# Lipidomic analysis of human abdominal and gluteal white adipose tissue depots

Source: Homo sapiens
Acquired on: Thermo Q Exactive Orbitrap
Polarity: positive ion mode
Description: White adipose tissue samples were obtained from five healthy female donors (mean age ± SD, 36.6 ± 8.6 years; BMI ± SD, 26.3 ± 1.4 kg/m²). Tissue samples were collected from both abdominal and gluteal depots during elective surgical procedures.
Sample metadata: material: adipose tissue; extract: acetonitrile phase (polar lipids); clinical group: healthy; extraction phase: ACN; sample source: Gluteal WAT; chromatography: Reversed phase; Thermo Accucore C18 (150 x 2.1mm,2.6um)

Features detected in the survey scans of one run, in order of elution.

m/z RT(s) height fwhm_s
313.0980 1364 4.5e4 16
925.7643 1367 1.7e5 13
974.8162 1367 4.9e4 13
372.1369 1370 6.0e4 32
311.1273 1370 5.5e4 27
852.7318 1370 5.2e4 43
460.2937 1370 4.8e4 27
379.2531 1372 6.3e4 82
638.3103 1372 5.6e4 61
263.0823 1372 4.8e4 37
577.5203 1375 6.4e4 131
593.5997 1375 6.0e4 69
358.3688 1375 4.9e4 58
582.8639 1375 4.8e4 58
373.2960 1375 4.6e4 24
899.7471 1380 9.4e4 11
655.5723 1380 4.5e4 13
326.2333 1386 5.3e4 56
336.2388 1386 4.5e4 32
710.6309 1388 4.3e4 37
341.2692 1391 4.5e4 27
274.2748 1394 6.2e4 56
426.2193 1394 5.2e4 37
601.4725 1394 4.5e4 69
280.2359 1394 4.3e4 24
615.5806 1394 4.0e4 16
852.8028 1396 3.0e5 21
372.1369 1396 5.6e4 21
857.7589 1399 2.0e5 19
356.3895 1399 5.9e4 82
571.4299 1399 5.4e4 13
461.3286 1399 5.0e4 35
396.9079 1399 4.9e4 69
325.2377 1399 4.4e4 13
415.1068 1402 5.4e4 27
281.2119 1402 5.3e4 48
383.3165 1402 5.2e4 29
481.2852 1402 5.1e4 27
300.2176 1404 6.3e4 200
610.5424 1407 4.9e4 74
363.1724 1410 4.7e4 74
531.4096 1412 6.7e4 187
542.9292 1412 5.7e4 106
537.1680 1412 4.3e4 21
696.5793 1415 5.5e4 99
852.7320 1415 5.3e4 37
296.2310 1415 5.0e4 64
614.5737 1415 4.6e4 21
746.5654 1415 4.2e4 19
566.5717 1417 5.2e4 155
593.6000 1417 5.0e4 16
548.3480 1420 4.9e4 21
315.1792 1420 4.3e4 37
263.1648 1423 5.6e4 125
286.9079 1423 4.9e4 45
627.2384 1423 4.3e4 19
932.8666 1425 6.7e4 11
655.5722 1425 5.6e4 27
937.8219 1428 6.5e4 11
341.0944 1428 5.2e4 66
263.0822 1433 5.5e4 37
418.3498 1436 4.6e4 24
906.8513 1439 1.1e5 13
911.8058 1439 9.8e4 13
291.8722 1439 4.8e4 21
672.5270 1441 6.9e4 123
313.0979 1441 5.3e4 93
255.9787 1441 4.6e4 21
714.4712 1444 1.6e5 13
436.8589 1444 5.9e4 152
373.2958 1444 5.2e4 45
261.0930 1444 4.8e4 24
575.8488 1447 7.0e4 314
379.2534 1447 4.7e4 24
272.2227 1447 4.6e4 56
465.3627 1447 4.5e4 29
461.3283 1449 5.6e4 21
303.2900 1449 5.1e4 19
460.2938 1449 5.0e4 27
476.3308 1449 4.9e4 19
356.2895 1449 4.8e4 69
271.1158 1449 4.6e4 13
267.2325 1449 4.6e4 40
464.9127 1452 5.5e4 21
894.8104 1455 5.3e4 16
880.8325 1457 9.1e4 19
659.5157 1457 5.2e4 53
885.7899 1460 5.8e4 11
385.2105 1460 5.6e4 13
852.7316 1463 6.0e4 75
726.6254 1463 5.5e4 80
504.3211 1463 5.5e4 56
383.3164 1463 4.7e4 67
528.9136 1466 5.2e4 96
846.4861 1466 5.1e4 83
369.4292 1466 4.7e4 11
703.8680 1466 4.1e4 21
497.8322 1471 7.0e4 109
341.0944 1471 5.1e4 16
904.7633 1474 8.1e4 91
